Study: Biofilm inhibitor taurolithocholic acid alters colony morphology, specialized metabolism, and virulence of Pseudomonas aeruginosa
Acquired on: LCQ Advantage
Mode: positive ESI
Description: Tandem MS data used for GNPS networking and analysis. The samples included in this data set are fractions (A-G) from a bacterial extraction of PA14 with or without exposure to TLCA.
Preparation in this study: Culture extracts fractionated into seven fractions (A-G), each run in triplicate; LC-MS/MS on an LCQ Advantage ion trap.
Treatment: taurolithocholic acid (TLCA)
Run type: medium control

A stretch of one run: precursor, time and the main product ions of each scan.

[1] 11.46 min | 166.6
166.5 86
152.4 1000
150.1 185
149.1 67
148.4 245
138.8 402
134.6 320
133.6 70
130.7 46
122.7 69
120.9 114
119.8 540
112.6 233
94.7 116

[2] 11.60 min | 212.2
212.4 747
210.4 207
202.3 356
194.8 1000
183.8 494
179.8 182
176.7 71
175.9 66
167.7 666
150.0 158
148.9 502
142.6 139
134.7 198

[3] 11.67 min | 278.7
268.7 114
264.5 143
263.5 47
261.0 308
250.3 63
204.6 1000
203.1 72
180.8 175
174.7 41
166.9 118
148.9 910

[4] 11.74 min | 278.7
264.5 287
260.9 48
259.9 90
250.4 145
204.6 1000
166.6 282
148.7 268
137.0 65
100.4 78

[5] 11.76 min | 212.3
212.0 764
194.8 1000
193.8 221
185.1 122
183.7 40
176.6 132
175.3 98
158.5 112
150.1 127
128.2 151
69.6 88

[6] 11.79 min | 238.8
238.9 291
236.7 40
224.3 48
223.2 61
220.8 50
219.9 53
192.3 74
163.9 60
162.9 1000
162.3 154
153.0 148
134.7 51
104.8 41

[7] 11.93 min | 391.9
278.7 655
260.5 264
259.4 109
166.6 412
148.9 1000

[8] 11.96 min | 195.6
184.6 148
181.5 277
180.6 188
179.9 203
178.6 107
177.7 74
177.0 257
176.3 101
166.7 183
163.4 1000
150.2 54
136.1 64
135.5 61
132.7 551
118.8 92
88.7 54

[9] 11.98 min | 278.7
279.0 70
266.4 83
264.5 145
263.9 381
260.5 214
204.8 201
204.2 602
202.1 67
178.8 59
166.8 300
148.8 1000

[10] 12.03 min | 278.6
268.1 145
267.0 66
264.3 41
260.7 148
260.0 58
246.6 63
236.8 45
231.5 74
222.8 142
212.3 67
204.6 1000
203.5 99
166.6 294
148.7 305

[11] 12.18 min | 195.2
194.8 110
180.2 279
166.8 135
162.6 1000
161.2 51
134.7 130
132.7 63
110.7 50

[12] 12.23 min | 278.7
279.0 41
264.3 77
261.1 48
250.5 136
237.1 144
231.4 155
222.5 102
221.4 140
204.6 1000
203.8 267
198.9 73
166.6 231
165.8 46
148.8 687
96.7 78

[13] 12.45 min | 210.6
210.9 1000
196.5 56
195.8 44
194.0 75
192.6 288
182.8 697
178.7 29
177.2 52
166.8 182
164.7 69
154.8 96
148.8 400
140.4 73
138.9 62
112.6 37
104.4 46
96.5 50
69.8 98

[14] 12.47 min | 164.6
164.7 481
150.4 1000
149.5 863
145.7 123
135.3 100
133.7 158
132.8 822
131.5 500
130.8 77
119.6 226
117.7 102
104.7 52
102.9 78
101.5 102
94.7 94

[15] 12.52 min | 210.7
210.8 939
200.9 174
193.9 70
192.8 205
182.9 510
178.5 73
166.7 379
164.8 186
163.6 105
148.7 1000
140.9 99
126.9 172
125.0 138
69.7 220

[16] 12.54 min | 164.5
164.6 177
150.5 813
149.6 1000
147.9 275
146.6 403
134.5 43
133.5 303
132.7 705
131.7 525
130.6 72
128.9 172
120.6 312
117.6 116
108.7 112
107.9 266
106.7 225
97.6 54

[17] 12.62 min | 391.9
278.7 781
260.4 277
166.7 430
148.9 1000
112.5 45

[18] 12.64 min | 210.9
210.8 292
194.0 48
193.0 127
183.1 113
178.4 90
166.8 173
154.8 51
148.9 1000
112.8 65
85.7 95
69.7 77

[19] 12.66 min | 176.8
177.0 296
162.6 304
158.7 1000
157.7 221
149.0 51
144.6 200
134.8 100
132.9 62
130.6 180
117.8 98
114.6 97
112.6 80

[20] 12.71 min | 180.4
170.0 45
166.7 130
165.3 244
162.8 1000
152.7 188
148.6 315
144.8 55
137.8 118
122.8 294
120.5 112
104.6 226

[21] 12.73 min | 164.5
164.7 396
150.5 1000
149.4 857
146.6 124
137.1 80
133.5 120
132.8 390
131.7 282
119.6 152
117.7 164
108.5 57
88.7 279

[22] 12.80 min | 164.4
150.5 620
149.6 1000
146.7 237
134.5 111
133.6 891
132.7 754
131.5 442
120.5 201
119.3 158
117.6 318
107.4 65
105.6 106
104.5 531
102.9 127
101.7 171
90.6 42
89.9 141

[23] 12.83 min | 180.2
180.1 57
162.9 1000
152.8 118
148.7 78
147.8 125
136.0 68
133.7 182
122.9 72
117.7 54
108.6 50
94.7 57

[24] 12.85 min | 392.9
364.5 49
280.7 50
279.7 854
278.7 359
261.4 352
260.4 284
259.4 66
167.7 302
166.7 602
151.0 73
149.9 628
148.9 1000
113.7 45

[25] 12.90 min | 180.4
166.5 239
162.6 1000
152.8 79
148.3 222
146.4 81
139.3 106
133.6 42
124.9 60
122.8 51
120.1 50
106.9 48
104.9 232
95.8 50

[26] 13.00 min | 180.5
180.9 572
166.4 716
164.4 107
162.6 1000
148.6 197
134.6 227
133.6 187
104.8 114

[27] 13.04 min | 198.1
197.9 492
183.6 960
180.0 820
169.7 773
168.5 348
165.5 993
152.8 455
150.9 296
143.4 358
122.7 608
113.7 1000
112.9 590
100.2 782

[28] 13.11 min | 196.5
196.9 300
182.4 101
181.4 552
180.5 64
178.9 260
178.0 177
169.2 78
163.6 1000
162.8 147
140.6 110
112.6 124
69.7 65

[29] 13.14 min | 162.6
148.6 414
147.6 127
145.8 83
133.7 192
130.7 68
118.0 304
116.6 271
106.6 1000
104.9 962
84.6 196

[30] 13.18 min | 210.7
210.9 559
195.8 141
192.8 57
182.8 542
181.3 555
177.6 53
174.7 228
166.8 860
164.9 256
148.9 1000
125.7 40
114.1 103
104.4 52
94.4 68
86.1 104
83.6 151
80.8 76
70.2 74

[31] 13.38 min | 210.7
211.0 708
196.4 93
192.7 394
182.8 172
178.5 196
177.5 85
166.8 576
149.6 85
148.8 1000
138.0 45
109.1 135
98.3 89
85.9 135

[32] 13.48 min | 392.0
278.6 905
260.5 250
166.7 503
148.9 1000
112.5 47

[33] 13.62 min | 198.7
196.2 131
184.3 437
182.8 298
180.9 247
179.7 179
166.5 1000
162.6 72
155.0 93
142.8 49
142.2 206
140.6 59
134.6 116
113.9 373
110.5 113
98.8 82
85.7 210
82.8 117
56.6 264

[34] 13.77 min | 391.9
278.6 872
260.3 255
166.7 450
148.9 1000
112.5 50

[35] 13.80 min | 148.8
149.0 133
134.6 546
134.0 401
130.9 149
116.5 1000
104.8 78
104.0 51
102.5 63
101.7 74

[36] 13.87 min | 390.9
278.6 626
260.4 145
259.5 42
166.6 467
148.9 1000

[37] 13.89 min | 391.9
278.7 890
260.7 57
260.1 210
166.6 413
148.9 1000
112.5 46

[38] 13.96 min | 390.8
278.7 684
260.4 173
259.6 40
166.7 541
166.1 43
148.9 1000

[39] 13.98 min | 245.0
244.9 1000
227.7 24
216.8 514
119.8 384
69.8 163

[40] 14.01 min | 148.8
148.7 306
134.4 560
133.4 76
124.8 45
120.8 93
116.5 1000
101.8 103
88.5 74
42.6 67
